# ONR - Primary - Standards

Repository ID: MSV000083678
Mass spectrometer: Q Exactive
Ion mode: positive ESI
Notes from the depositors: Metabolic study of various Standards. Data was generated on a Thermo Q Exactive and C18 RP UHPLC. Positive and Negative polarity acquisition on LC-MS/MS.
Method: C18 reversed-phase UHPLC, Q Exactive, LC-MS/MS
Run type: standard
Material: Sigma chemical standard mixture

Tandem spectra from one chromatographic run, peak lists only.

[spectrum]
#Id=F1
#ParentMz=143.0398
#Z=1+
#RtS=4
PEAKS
1. 78.9972 <7%>
2. 84.9599 <48%>
3. 97.0077 <23%>
4. 102.0132 <8%>
5. 102.9704 <8%>
6. 120.0237 <100%>

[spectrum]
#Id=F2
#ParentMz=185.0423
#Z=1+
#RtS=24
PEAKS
1. 84.9599 <36%>
2. 102.9704 <4%>
3. 120.0083 <9%>
4. 120.9804 <2%>
5. 125.9865 <3%>
6. 129.0135 <58%>
7. 138.0187 <11%>
8. 141.0228 <4%>
9. 143.9967 <4%>
10. 163.0181 <11%>
11. 185.0424 <100%>

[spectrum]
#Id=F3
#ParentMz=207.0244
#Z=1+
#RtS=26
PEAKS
1. 84.9600 <100%>
2. 88.9286 <5%>
3. 93.9691 <6%>
4. 102.8531 <5%>
5. 102.9703 <11%>
6. 125.9864 <7%>
7. 143.9970 <20%>
8. 145.0236 <8%>
9. 147.0028 <8%>
10. 149.0479 <6%>
11. 149.0599 <6%>
12. 165.0406 <29%>
13. 183.0070 <34%>
14. 184.0062 <5%>
15. 184.9554 <8%>
16. 184.9700 <11%>
17. 184.9852 <11%>

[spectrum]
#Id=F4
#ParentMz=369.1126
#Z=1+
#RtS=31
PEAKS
1. 56.9653 <26%>
2. 87.9853 <5%>
3. 176.0386 <8%>
4. 183.0327 <5%>
5. 204.0337 <14%>
6. 222.0445 <100%>
7. 240.0551 <44%>
8. 327.4060 <5%>
9. 369.1118 <35%>

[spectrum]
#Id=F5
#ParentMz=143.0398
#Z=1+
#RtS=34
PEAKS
1. 78.9973 <6%>
2. 84.9599 <37%>
3. 97.0078 <23%>
4. 102.0132 <8%>
5. 102.9703 <7%>
6. 103.0544 <16%>
7. 120.0238 <100%>

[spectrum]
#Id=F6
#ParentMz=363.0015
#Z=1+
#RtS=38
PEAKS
1. 110.9748 <6%>
2. 116.0021 <9%>
3. 142.0177 <73%>
4. 160.0283 <100%>
5. 178.0392 <10%>
6. 207.9773 <27%>
7. 209.9566 <32%>
8. 214.0396 <23%>
9. 227.0708 <34%>
10. 227.9663 <7%>
11. 233.9569 <13%>
12. 251.9682 <47%>
13. 269.9778 <39%>
14. 319.0105 <7%>
15. 320.9883 <10%>

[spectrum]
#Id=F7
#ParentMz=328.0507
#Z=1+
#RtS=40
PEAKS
1. 90.0435 <5%>
2. 105.1179 <5%>
3. 116.0164 <7%>
4. 120.9955 <8%>
5. 122.0273 <7%>
6. 124.0229 <10%>
7. 155.9945 <7%>
8. 162.0223 <100%>
9. 163.0249 <11%>
10. 164.0174 <88%>
11. 164.0383 <27%>
12. 165.0216 <6%>
13. 166.0336 <27%>
14. 179.9953 <8%>
15. 285.0384 <9%>

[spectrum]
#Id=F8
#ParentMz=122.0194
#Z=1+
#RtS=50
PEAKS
1. 56.9653 <1%>
2. 60.9869 <2%>
3. 62.9296 <2%>
4. 76.0219 <2%>
5. 78.9972 <7%>
6. 79.0181 <4%>
7. 79.0544 <1%>
8. 84.9598 <16%>
9. 97.0078 <25%>
10. 99.0035 <6%>
11. 100.0243 <3%>
12. 102.9704 <3%>
13. 104.0089 <1%>
14. 116.9659 <2%>
15. 120.0242 <3%>
16. 122.0193 <100%>

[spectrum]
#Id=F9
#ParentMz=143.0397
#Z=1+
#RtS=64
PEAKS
1. 60.9869 <4%>
2. 78.9972 <7%>
3. 84.9599 <43%>
4. 97.0077 <25%>
5. 102.0130 <9%>
6. 102.9703 <7%>
7. 120.0237 <100%>

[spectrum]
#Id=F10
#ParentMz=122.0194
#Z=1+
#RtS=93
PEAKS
1. 56.9654 <2%>
2. 60.9869 <2%>
3. 78.9973 <8%>
4. 79.0182 <3%>
5. 84.9600 <17%>
6. 88.0231 <1%>
7. 97.0078 <26%>
8. 99.0033 <5%>
9. 100.0245 <4%>
10. 102.9701 <2%>
11. 104.0083 <2%>
12. 122.0193 <100%>

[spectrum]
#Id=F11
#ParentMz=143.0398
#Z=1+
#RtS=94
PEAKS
1. 78.9973 <6%>
2. 84.9599 <40%>
3. 97.0077 <24%>
4. 102.0131 <8%>
5. 102.9703 <6%>
6. 120.0237 <100%>

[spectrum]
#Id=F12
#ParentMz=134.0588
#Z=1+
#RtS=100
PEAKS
1. 56.9653 <15%>
2. 74.9380 <18%>
3. 77.8929 <2%>
4. 92.9002 <4%>
5. 92.9488 <3%>
6. 107.0484 <13%>
7. 115.9642 <16%>
8. 134.0587 <100%>

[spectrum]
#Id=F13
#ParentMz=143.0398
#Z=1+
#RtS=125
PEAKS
1. 78.9973 <6%>
2. 84.9599 <27%>
3. 97.0077 <25%>
4. 102.0131 <7%>
5. 102.9703 <4%>
6. 120.0237 <100%>

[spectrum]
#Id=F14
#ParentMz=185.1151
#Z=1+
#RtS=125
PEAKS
1. 84.9599 <100%>
2. 102.9703 <16%>
3. 125.9862 <7%>
4. 143.9968 <14%>
5. 162.0076 <7%>
6. 185.1150 <38%>

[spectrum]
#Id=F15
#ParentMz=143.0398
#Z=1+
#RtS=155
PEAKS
1. 78.9973 <6%>
2. 84.9599 <18%>
3. 97.0077 <24%>
4. 102.0132 <9%>
5. 120.0237 <100%>

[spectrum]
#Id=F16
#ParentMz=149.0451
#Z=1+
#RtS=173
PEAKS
1. 89.9399 <41%>
2. 90.9033 <24%>
3. 97.0076 <30%>
4. 107.9505 <76%>
5. 121.0281 <20%>
6. 122.0193 <25%>
7. 125.9618 <58%>
8. 130.0286 <23%>
9. 130.9665 <100%>
10. 149.0450 <76%>

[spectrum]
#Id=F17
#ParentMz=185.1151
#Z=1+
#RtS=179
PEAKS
1. 84.9599 <100%>
2. 102.9701 <15%>
3. 120.9652 <4%>
4. 143.9969 <11%>
5. 162.0079 <8%>
6. 185.1151 <44%>

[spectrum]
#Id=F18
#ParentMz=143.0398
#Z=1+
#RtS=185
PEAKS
1. 60.9582 <5%>
2. 78.9972 <6%>
3. 84.9599 <13%>
4. 97.0077 <24%>
5. 102.0131 <8%>
6. 120.0237 <100%>

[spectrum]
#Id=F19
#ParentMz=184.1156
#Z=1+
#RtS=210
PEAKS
1. 60.9582 <57%>
2. 61.0109 <8%>
3. 77.0054 <5%>
4. 79.0210 <14%>
5. 81.0701 <21%>
6. 84.9599 <100%>
7. 93.0367 <12%>
8. 95.0162 <35%>
9. 101.9845 <16%>
10. 102.9706 <14%>
11. 118.9672 <7%>
12. 119.9948 <4%>
13. 120.9801 <5%>
14. 125.9863 <5%>
15. 143.9968 <18%>
16. 161.0992 <27%>
17. 162.0075 <7%>

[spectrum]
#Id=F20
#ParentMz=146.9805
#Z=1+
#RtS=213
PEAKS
1. 64.9277 <23%>
2. 64.9552 <9%>
3. 97.0078 <19%>
4. 105.9539 <8%>
5. 119.0856 <5%>
6. 122.0192 <29%>
7. 123.0226 <23%>
8. 123.9646 <100%>
9. 124.0150 <76%>
10. 130.0288 <8%>
11. 142.0253 <10%>

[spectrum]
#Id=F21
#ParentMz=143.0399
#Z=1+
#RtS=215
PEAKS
1. 60.9582 <7%>
2. 70.0130 <6%>
3. 78.9974 <6%>
4. 79.0182 <33%>
5. 84.9600 <11%>
6. 88.0233 <14%>
7. 97.0078 <24%>
8. 102.0132 <7%>
9. 120.0238 <100%>

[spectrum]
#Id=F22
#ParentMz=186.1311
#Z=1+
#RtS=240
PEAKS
1. 61.0109 <23%>
2. 62.9904 <12%>
3. 79.0211 <59%>
4. 84.9598 <69%>
5. 88.0218 <64%>
6. 90.0649 <13%>
7. 93.0368 <33%>
8. 102.9703 <16%>
9. 135.9096 <13%>
10. 148.8477 <13%>
11. 163.1153 <100%>

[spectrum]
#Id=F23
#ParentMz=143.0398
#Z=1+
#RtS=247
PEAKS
1. 60.9581 <9%>
2. 78.9973 <5%>
3. 79.0181 <14%>
4. 84.9599 <11%>
5. 88.0234 <7%>
6. 97.0078 <22%>
7. 102.0131 <7%>
8. 120.0238 <100%>

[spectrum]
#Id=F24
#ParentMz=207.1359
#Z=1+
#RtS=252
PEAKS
1. 84.9599 <100%>
2. 102.9704 <17%>
3. 120.9808 <5%>
4. 125.9863 <16%>
5. 143.9970 <29%>

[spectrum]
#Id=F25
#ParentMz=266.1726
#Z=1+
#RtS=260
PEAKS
1. 70.0373 <6%>
2. 77.1117 <6%>
3. 134.0000 <7%>
4. 141.1251 <7%>
5. 184.9284 <6%>
6. 198.1734 <6%>
7. 203.1340 <6%>
8. 216.1271 <6%>
9. 266.1727 <100%>

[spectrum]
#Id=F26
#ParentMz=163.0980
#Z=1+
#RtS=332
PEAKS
1. 72.9376 <12%>
2. 80.9451 <4%>
3. 82.0140 <21%>
4. 100.0245 <100%>
5. 105.0341 <5%>
6. 113.9639 <31%>
7. 116.9661 <11%>
8. 118.0350 <35%>
9. 121.9576 <13%>
10. 123.0400 <4%>
11. 131.9744 <6%>
12. 139.9821 <16%>
13. 140.0300 <48%>
14. 140.9723 <17%>
15. 163.0980 <62%>

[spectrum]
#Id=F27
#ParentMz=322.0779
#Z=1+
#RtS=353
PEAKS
1. 281.0508 <11%>
2. 283.0302 <14%>
3. 299.0616 <100%>
4. 300.0620 <14%>

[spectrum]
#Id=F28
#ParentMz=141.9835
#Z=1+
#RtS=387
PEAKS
1. 56.9653 <7%>
2. 60.9581 <7%>
3. 70.0129 <17%>
4. 79.0181 <100%>
5. 88.0233 <34%>
6. 118.9674 <20%>
7. 120.0237 <13%>

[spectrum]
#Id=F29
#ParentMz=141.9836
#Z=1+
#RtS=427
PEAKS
1. 56.9653 <11%>
2. 59.9307 <7%>
3. 60.9582 <10%>
4. 70.0129 <20%>
5. 75.1000 <5%>
6. 79.0182 <100%>
7. 88.0233 <43%>
8. 113.9638 <4%>
9. 118.9676 <45%>
10. 120.0239 <10%>

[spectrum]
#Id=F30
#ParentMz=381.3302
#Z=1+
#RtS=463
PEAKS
1. 69.0799 <7%>
2. 76.0043 <5%>
3. 122.0935 <6%>
4. 129.0477 <15%>
5. 145.0430 <14%>
6. 213.8336 <6%>
7. 224.8427 <7%>
8. 347.3653 <8%>
9. 363.3228 <9%>
10. 381.3291 <100%>

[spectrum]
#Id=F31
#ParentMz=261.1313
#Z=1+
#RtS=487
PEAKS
1. 93.2806 <5%>
2. 110.2614 <7%>
3. 210.4978 <6%>
4. 261.1310 <100%>

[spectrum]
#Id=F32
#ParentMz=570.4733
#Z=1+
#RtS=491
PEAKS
1. 54.9812 <5%>
2. 215.1284 <100%>
3. 311.2937 <68%>
4. 570.4734 <26%>

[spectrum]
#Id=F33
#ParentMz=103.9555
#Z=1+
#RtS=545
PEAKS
1. 58.0657 <27%>
2. 61.0400 <16%>
3. 62.9295 <100%>

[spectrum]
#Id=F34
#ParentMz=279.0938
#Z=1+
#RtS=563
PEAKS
1. 149.0238 <7%>
2. 151.0704 <5%>
3. 162.8258 <5%>
4. 219.0576 <12%>
5. 279.0941 <100%>
